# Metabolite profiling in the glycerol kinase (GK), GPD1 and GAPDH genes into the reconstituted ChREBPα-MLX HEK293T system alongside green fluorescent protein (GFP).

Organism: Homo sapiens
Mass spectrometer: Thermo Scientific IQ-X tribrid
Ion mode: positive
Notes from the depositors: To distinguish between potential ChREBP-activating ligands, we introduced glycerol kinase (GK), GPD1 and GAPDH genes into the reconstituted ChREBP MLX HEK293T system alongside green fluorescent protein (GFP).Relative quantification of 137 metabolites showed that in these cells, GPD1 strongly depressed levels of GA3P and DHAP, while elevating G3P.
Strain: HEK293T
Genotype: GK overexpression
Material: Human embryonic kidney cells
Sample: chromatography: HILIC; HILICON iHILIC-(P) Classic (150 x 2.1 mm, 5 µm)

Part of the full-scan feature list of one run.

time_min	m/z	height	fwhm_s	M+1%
9.88	263.088	3.6e6	6	10
9.88	484.277	2.6e6	6	25
9.88	249.072	2.3e6	6	8
9.88	618.075	1.9e6	6	-
9.88	308.092	1.8e6	53	12
9.88	706.084	1.7e6	6	-
9.88	706.227	1.6e6	6	-
9.88	705.941	1.6e6	6	3
9.88	245.077	1.5e6	6	13
9.88	617.950	1.3e6	6	41
9.88	617.824	1.2e6	6	48
9.88	618.200	1.1e6	6	-
9.88	706.370	1.1e6	6	-
9.88	307.084	9.1e5	8	19
9.88	706.514	8.0e5	6	-
9.90	265.112	1.2e7	13	12
9.93	116.071	4.4e6	17	-
9.93	132.077	3.1e6	6	-
9.93	122.071	1.7e6	13	6
10.01	256.031	2.1e6	8	15
10.01	230.991	8.0e5	8	5
10.16	484.977	4.4e6	6	11
10.16	502.003	2.4e6	6	11
10.16	506.946	2.3e6	6	23
10.16	444.032	1.9e6	8	12
10.16	524.956	1.1e6	6	19
10.16	606.085	9.2e5	8	20
10.16	547.972	7.6e5	6	27
10.19	212.095	4.3e6	53	7
10.27	104.107	5.5e6	13	5
10.27	205.155	8.5e5	11	9
10.30	260.197	3.0e6	9	13
10.37	104.071	1.1e6	60	-
10.40	228.100	1.5e7	54	8
10.48	483.993	1.6e6	8	10
10.48	322.993	7.9e5	8	7
10.48	505.962	6.7e5	8	25
10.50	250.038	8.1e6	11	8
10.69	175.144	1.8e6	11	8
10.77	132.077	5.1e6	6	4
10.77	162.113	9.2e5	6	-
10.82	206.152	6.1e6	11	23
10.95	523.999	2.1e6	10	12
10.95	563.979	6.8e5	8	23
11.06	203.150	1.6e7	11	10
11.22	132.077	2.6e6	6	-
11.43	189.160	1.7e7	10	10
11.43	298.188	2.7e6	11	14
11.43	118.086	2.2e6	277	-
11.43	171.149	1.1e6	298	10
11.57	133.097	4.1e6	12	5
11.57	116.071	3.7e6	17	5
11.57	115.087	8.7e5	17	6
11.62	185.129	2.0e6	14	18
11.64	322.077	1.6e7	9	12
11.64	360.034	6.8e6	9	12
11.64	369.251	5.2e6	12	18
11.64	344.060	1.9e6	9	13
11.64	304.067	1.7e6	8	12
11.64	104.071	1.1e6	17	-
11.64	171.113	9.4e5	145	-
11.67	228.100	1.0e7	12	7
11.69	357.250	2.1e6	12	18
11.72	179.129	9.7e5	12	17
11.93	189.135	1.2e6	13	7
11.96	243.158	3.4e6	11	25
11.96	161.129	2.5e6	14	7
12.39	257.933	1.3e6	10	-
12.44	246.182	6.0e6	11	11
12.44	84.081	1.1e6	6	-
12.60	147.113	2.9e7	14	7
12.60	130.086	1.1e7	14	0
12.60	84.081	4.9e6	14	5
12.60	102.091	1.0e6	14	6
12.60	128.071	9.4e5	19	6
12.65	84.081	4.1e6	6	6
12.65	358.201	9.6e5	14	13
12.68	228.100	1.3e7	20	7
12.68	212.095	6.0e6	20	7
12.68	273.654	1.1e6	9	23
12.97	175.119	1.8e7	17	7
12.99	130.098	1.9e6	13	5
12.99	127.098	9.9e5	13	5
13.28	189.135	1.3e6	13	7
14.07	218.187	8.7e5	44	10
14.90	314.903	7.4e5	17	2
14.95	168.946	1.5e7	20	1
14.95	380.875	4.4e6	17	4
14.95	446.847	3.3e6	15	5
14.95	208.939	2.4e6	20	1
14.95	486.840	1.9e6	17	5
14.95	552.811	1.8e6	15	7
14.95	636.794	7.7e5	14	8
14.95	658.776	7.1e5	15	8
14.95	592.804	6.9e5	15	7
14.98	128.954	3.2e7	23	1
14.98	234.918	1.6e7	18	2
14.98	274.911	1.3e7	18	2
14.98	340.883	7.1e6	18	3
14.98	318.901	2.3e6	18	3
